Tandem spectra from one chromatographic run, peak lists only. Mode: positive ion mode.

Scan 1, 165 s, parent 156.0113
78.0310 = 72, 92.0497 = 952, 93.0498 = 108, 95.0411 = 70, 108.0454 = 999, 110.0579 = 54, 114.9695 = 96, 121.0589 = 54, 156.0095 = 723

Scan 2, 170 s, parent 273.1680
90.9772 = 36, 108.0425 = 50, 158.0053 = 54, 184.8715 = 58, 192.1430 = 40, 210.9163 = 45, 245.0832 = 60, 246.9751 = 43, 271.1314 = 67, 271.1609 = 112, 273.1673 = 999

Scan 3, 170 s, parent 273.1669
84.0479 = 45, 90.9793 = 70, 137.9742 = 132, 140.9153 = 62, 158.0114 = 60, 171.1362 = 92, 206.9232 = 42, 213.0499 = 52, 216.0552 = 50, 231.9807 = 85, 243.9393 = 80, 268.8960 = 62, 273.1646 = 999

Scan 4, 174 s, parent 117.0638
74.9344 = 906, 93.0364 = 999

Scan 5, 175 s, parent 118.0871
112.9573 = 44, 118.0865 = 999

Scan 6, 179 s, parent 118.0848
76.9296 = 77, 94.9425 = 30, 105.0410 = 57, 109.0196 = 51, 115.0545 = 62, 118.0861 = 999

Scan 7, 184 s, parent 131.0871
86.0967 = 100, 106.9919 = 42, 116.0595 = 127, 131.0852 = 999

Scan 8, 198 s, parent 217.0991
152.1219 = 815, 152.9751 = 579, 176.0327 = 842, 181.1256 = 526, 184.0845 = 763, 189.0039 = 815, 199.1370 = 999, 205.0395 = 947

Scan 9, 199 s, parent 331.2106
137.0243 = 38, 204.1094 = 33, 212.1387 = 39, 241.1281 = 31, 253.8983 = 36, 272.1214 = 46, 277.1533 = 36, 283.0889 = 31, 283.3511 = 48, 312.0170 = 47, 319.1561 = 40, 329.1546 = 39, 329.1978 = 205, 331.2096 = 999

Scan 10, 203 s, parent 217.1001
115.0527 = 48, 148.0877 = 101, 176.1121 = 68, 189.0100 = 65, 193.0242 = 238, 199.1354 = 54, 202.0231 = 104, 217.1021 = 999

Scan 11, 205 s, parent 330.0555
92.0493 = 65, 108.0440 = 71, 127.0475 = 66, 141.0517 = 31, 154.0599 = 42, 156.0097 = 97, 156.0768 = 208, 214.0891 = 86, 218.0310 = 54, 248.0579 = 44, 311.0834 = 236, 312.0814 = 45, 324.0776 = 48, 330.0558 = 999

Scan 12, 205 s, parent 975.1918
333.0646 = 63, 355.0440 = 999, 356.0455 = 140, 357.0452 = 59, 385.0485 = 72, 665.1166 = 149, 666.1200 = 42

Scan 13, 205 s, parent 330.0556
92.0486 = 51, 108.0436 = 139, 154.0616 = 69, 156.0105 = 105, 156.0769 = 89, 177.1293 = 39, 230.0459 = 48, 230.0882 = 41, 231.9971 = 44, 245.1021 = 48, 248.0547 = 54, 299.9989 = 56, 311.0764 = 206, 330.0563 = 999

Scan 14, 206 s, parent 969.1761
311.0798 = 214, 333.0635 = 132, 349.0338 = 79, 355.0443 = 999, 356.0476 = 51, 367.0415 = 144, 370.0274 = 106, 385.0493 = 665, 403.0541 = 60, 659.1027 = 969, 660.1000 = 378, 660.6049 = 48, 661.1044 = 138, 665.1243 = 52

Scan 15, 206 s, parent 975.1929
333.0650 = 101, 334.0692 = 56, 355.0467 = 999, 356.0491 = 165, 357.0430 = 97, 665.1189 = 176, 666.1247 = 40

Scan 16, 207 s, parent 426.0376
134.9835 = 83, 156.0101 = 799, 157.0186 = 111, 247.0561 = 179, 248.0630 = 100, 256.1769 = 94, 275.0274 = 100, 311.0142 = 138, 312.0234 = 83, 329.0251 = 274, 385.0488 = 234, 386.0490 = 140, 421.0230 = 79, 426.0398 = 999

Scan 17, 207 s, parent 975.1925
333.0643 = 106, 355.0453 = 999, 356.0467 = 101, 357.0403 = 47, 665.1170 = 176, 666.1339 = 49

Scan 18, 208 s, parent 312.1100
92.0494 = 155, 108.0442 = 248, 154.0612 = 61, 155.0685 = 98, 156.0112 = 551, 156.0766 = 999, 157.0795 = 70, 173.0583 = 49, 218.0232 = 133, 230.0799 = 60, 245.1031 = 185

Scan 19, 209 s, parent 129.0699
84.0414 = 96, 97.9812 = 63, 113.9664 = 45, 115.0177 = 43, 129.0676 = 999

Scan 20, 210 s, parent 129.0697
86.0958 = 52, 115.0228 = 65, 127.0520 = 30, 129.0696 = 999

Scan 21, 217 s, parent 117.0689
91.0535 = 53, 98.9581 = 75, 108.0098 = 95, 115.0544 = 218, 117.0695 = 999

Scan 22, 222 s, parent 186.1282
121.0673 = 126, 127.0949 = 336, 128.9480 = 100, 143.0839 = 97, 145.1053 = 482, 145.9297 = 120, 163.0016 = 123, 163.1142 = 999, 164.1150 = 155, 171.1059 = 103, 181.1259 = 317, 181.9465 = 236, 183.0174 = 100, 186.1298 = 262

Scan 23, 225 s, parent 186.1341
79.0188 = 77, 93.0365 = 92, 95.0128 = 83, 107.0500 = 184, 128.9671 = 74, 145.1058 = 341, 149.0860 = 77, 149.9512 = 80, 163.0039 = 212, 163.1148 = 999, 164.1155 = 74, 168.9865 = 98, 177.9722 = 132, 181.1240 = 689

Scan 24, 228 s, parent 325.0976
80.9465 = 94, 107.0863 = 101, 142.0594 = 383, 156.0126 = 118, 165.1604 = 87, 185.0445 = 84, 200.9617 = 101, 278.9309 = 114, 292.9989 = 111, 298.0602 = 128, 317.0529 = 87, 317.9450 = 77, 323.1609 = 104, 325.1007 = 999

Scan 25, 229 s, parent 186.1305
79.0220 = 74, 86.0954 = 83, 93.0377 = 111, 121.0656 = 99, 145.0141 = 96, 152.0396 = 89, 155.0649 = 80, 158.9636 = 111, 163.1153 = 999, 164.9891 = 80, 180.9325 = 111, 181.0988 = 89, 181.1269 = 108, 182.1247 = 96

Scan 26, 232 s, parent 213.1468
107.0864 = 51, 125.9870 = 110, 138.9678 = 40, 143.9957 = 40, 149.9457 = 43, 155.1031 = 51, 188.9663 = 49, 195.0924 = 47, 195.1264 = 110, 197.9677 = 72, 201.0974 = 74, 202.9555 = 52, 209.0143 = 65, 213.1475 = 999

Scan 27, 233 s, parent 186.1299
75.0271 = 120, 79.0210 = 124, 117.0690 = 50, 121.0679 = 102, 127.0956 = 60, 145.1031 = 329, 146.9987 = 94, 162.0002 = 64, 163.1143 = 999, 164.1173 = 116, 180.9992 = 62, 181.1265 = 541, 182.1273 = 92, 186.1329 = 70

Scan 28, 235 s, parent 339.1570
124.9502 = 49, 135.0808 = 136, 183.9681 = 87, 205.0977 = 87, 221.1534 = 62, 277.1535 = 94, 316.0805 = 52, 319.1248 = 126, 321.1974 = 79, 337.1093 = 40, 337.1568 = 54, 337.2715 = 42, 339.1553 = 999

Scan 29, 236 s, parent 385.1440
197.0976 = 124, 198.1025 = 440, 199.0925 = 113, 199.1141 = 71, 200.1179 = 262, 203.9870 = 94, 204.0467 = 221, 214.0970 = 163, 221.1977 = 92, 239.9065 = 81, 299.0156 = 71, 367.2790 = 81, 383.2386 = 90, 385.1474 = 999

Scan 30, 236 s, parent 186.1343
75.0264 = 127, 79.0191 = 96, 96.9424 = 98, 127.0914 = 182, 128.0603 = 84, 128.9474 = 70, 136.0910 = 159, 145.1059 = 182, 163.1142 = 999, 164.1218 = 113, 165.8015 = 110, 178.9964 = 130, 183.1272 = 67, 186.1312 = 200

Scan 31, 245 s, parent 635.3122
155.0830 = 105, 218.1000 = 102, 266.0348 = 88, 278.1409 = 88, 278.1899 = 999, 279.1896 = 570, 312.1238 = 308, 351.1664 = 108, 359.0745 = 88, 364.0642 = 88, 397.2092 = 118, 456.0742 = 111, 571.9431 = 108, 595.2816 = 144

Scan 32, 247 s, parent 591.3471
233.1308 = 115, 278.1901 = 999, 279.1935 = 154

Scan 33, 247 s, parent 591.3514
191.0868 = 94, 233.1321 = 165, 278.1898 = 999, 279.1957 = 251

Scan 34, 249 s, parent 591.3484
233.1316 = 128, 278.1908 = 999, 279.1944 = 215

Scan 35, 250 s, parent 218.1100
91.0549 = 61, 132.0051 = 63, 134.9864 = 45, 167.0190 = 63, 176.0462 = 88, 202.0779 = 251, 203.0906 = 135, 216.0811 = 116, 218.1106 = 999

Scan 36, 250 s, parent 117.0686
110.9594 = 72, 114.0405 = 47, 115.0524 = 118, 117.0707 = 999

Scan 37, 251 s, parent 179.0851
88.0870 = 61, 119.0477 = 185, 155.9778 = 30, 160.9740 = 49, 161.9853 = 49, 179.0836 = 999

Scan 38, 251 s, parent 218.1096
100.9366 = 126, 114.9708 = 84, 142.0654 = 126, 150.0808 = 163, 153.1242 = 105, 159.9657 = 121, 166.0018 = 152, 189.0742 = 126, 191.0414 = 137, 202.0768 = 505, 203.0880 = 531, 204.0990 = 158, 215.0829 = 147, 218.1090 = 999

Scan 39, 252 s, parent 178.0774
91.0542 = 55, 114.9724 = 93, 119.0479 = 157, 131.0030 = 73, 135.9219 = 52, 146.9762 = 90, 147.0754 = 61, 150.9931 = 105, 152.0620 = 154, 153.9527 = 93, 159.0822 = 110, 161.0789 = 76, 176.0653 = 67, 178.0790 = 999

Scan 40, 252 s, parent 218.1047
141.9496 = 191, 154.9315 = 228, 156.0092 = 198, 174.9955 = 132, 177.9862 = 191, 191.0907 = 191, 200.0613 = 117, 201.0646 = 154, 202.0791 = 999, 203.0643 = 140, 203.0882 = 184, 207.0475 = 250, 215.0887 = 257, 216.0934 = 470

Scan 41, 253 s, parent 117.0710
92.9460 = 65, 115.0562 = 117, 117.0690 = 999

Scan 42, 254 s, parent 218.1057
136.9312 = 112, 172.9515 = 112, 189.0617 = 118, 191.0786 = 144, 195.0209 = 102, 202.0786 = 219, 202.9727 = 107, 203.0835 = 566, 204.0859 = 144, 215.0859 = 96, 218.1061 = 999

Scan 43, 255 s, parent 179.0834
91.0542 = 38, 119.0506 = 60, 123.1285 = 38, 130.0721 = 57, 143.0830 = 66, 155.9773 = 45, 176.0630 = 49, 179.0831 = 999

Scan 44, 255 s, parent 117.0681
91.0533 = 76, 115.0557 = 131, 117.0699 = 999

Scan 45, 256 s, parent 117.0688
74.9313 = 63, 91.0541 = 99, 92.9481 = 53, 115.0561 = 301, 117.0706 = 999

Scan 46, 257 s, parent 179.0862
91.0536 = 87, 119.0458 = 141, 120.0490 = 78, 136.9588 = 93, 137.9628 = 51, 152.9906 = 63, 155.0332 = 114, 179.0866 = 999

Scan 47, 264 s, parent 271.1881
82.9447 = 47, 146.1122 = 74, 153.1324 = 65, 204.8384 = 103, 207.0399 = 53, 223.1430 = 103, 224.8441 = 68, 228.8721 = 65, 237.1001 = 56, 271.1880 = 999

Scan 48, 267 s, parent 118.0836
115.0532 = 51, 118.0863 = 999

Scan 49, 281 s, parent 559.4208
117.0887 = 959, 175.1311 = 153, 195.0237 = 204, 221.0307 = 142, 233.1786 = 346, 291.2183 = 329, 377.1295 = 153, 389.2227 = 238, 447.2938 = 153, 483.3298 = 153, 497.7642 = 176, 541.3939 = 999, 542.3956 = 193, 559.4158 = 681

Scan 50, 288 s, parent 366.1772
87.0375 = 666, 99.0423 = 614, 119.8781 = 692, 164.0828 = 820, 193.0552 = 794, 197.9612 = 999, 210.8904 = 589, 237.1076 = 717, 278.1867 = 717, 295.2095 = 666, 321.1982 = 666, 326.8882 = 743, 339.2230 = 743, 360.8706 = 640

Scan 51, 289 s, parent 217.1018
125.0535 = 574, 129.0697 = 340, 133.9243 = 489, 134.8907 = 510, 194.9587 = 616, 195.2206 = 638, 202.0781 = 616, 205.9253 = 574, 211.0146 = 999

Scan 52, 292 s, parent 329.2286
98.9862 = 152, 101.0028 = 84, 116.9937 = 73, 119.0881 = 81, 139.0397 = 73, 163.8980 = 81, 170.0723 = 68, 171.0113 = 76, 175.0031 = 81, 205.0060 = 71, 222.8907 = 90, 309.1627 = 98, 323.0118 = 71, 329.2316 = 999

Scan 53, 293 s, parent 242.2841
121.0998 = 78, 145.9834 = 97, 149.0939 = 97, 179.0574 = 133, 183.1718 = 52, 197.0084 = 78, 242.2817 = 999

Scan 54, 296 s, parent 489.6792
184.1123 = 74, 212.1068 = 74, 268.0968 = 414, 269.0997 = 75, 298.0749 = 86, 314.0868 = 62, 316.0864 = 136, 319.0963 = 49, 328.1021 = 188, 333.1141 = 167, 334.0971 = 144, 342.1182 = 501, 343.1205 = 52, 489.6794 = 999

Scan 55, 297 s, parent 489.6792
184.1122 = 67, 212.1069 = 65, 268.0976 = 400, 269.1000 = 68, 298.0750 = 84, 314.0865 = 73, 316.0862 = 133, 328.1034 = 180, 333.1145 = 148, 334.0974 = 122, 342.1178 = 460, 343.1209 = 49, 388.1075 = 50, 489.6795 = 999

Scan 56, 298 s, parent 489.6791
184.1121 = 74, 212.1073 = 76, 268.0969 = 399, 269.1014 = 66, 298.0760 = 89, 314.0869 = 63, 316.0857 = 138, 319.0981 = 48, 328.1028 = 163, 333.1138 = 171, 334.0972 = 126, 342.1178 = 479, 343.1199 = 50, 489.6790 = 999

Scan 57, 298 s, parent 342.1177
184.1131 = 235, 212.1076 = 326, 268.0980 = 999, 269.1022 = 214, 286.1071 = 127, 298.0770 = 93, 305.0877 = 55, 314.0461 = 98, 314.0863 = 120, 316.0844 = 157, 328.1046 = 125, 333.1161 = 193, 334.0963 = 174, 342.1164 = 858

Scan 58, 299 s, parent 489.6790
184.1124 = 89, 212.1071 = 81, 268.0969 = 522, 269.1001 = 94, 298.0755 = 116, 314.0865 = 88, 316.0858 = 169, 328.1022 = 232, 333.1127 = 188, 334.0976 = 177, 342.1179 = 554, 343.1192 = 71, 388.1078 = 63, 489.6793 = 999

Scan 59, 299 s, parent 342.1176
184.1129 = 197, 212.1059 = 123, 268.0973 = 953, 269.1015 = 156, 270.1079 = 85, 286.1104 = 89, 298.0779 = 87, 316.0829 = 107, 319.1086 = 85, 327.0835 = 101, 328.1005 = 204, 333.1196 = 227, 334.0987 = 112, 342.1166 = 999

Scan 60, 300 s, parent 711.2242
280.0660 = 77, 298.0758 = 114, 316.0874 = 240, 334.0964 = 213, 336.1227 = 86, 370.0607 = 54, 388.0719 = 84, 398.0913 = 454, 398.2394 = 62, 399.0920 = 80, 416.1009 = 999, 417.1052 = 262, 418.1091 = 80, 711.2205 = 627

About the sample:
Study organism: Homo sapiens
MS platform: maXis
Study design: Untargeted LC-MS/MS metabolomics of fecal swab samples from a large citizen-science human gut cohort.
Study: AmericanGut3K dataset
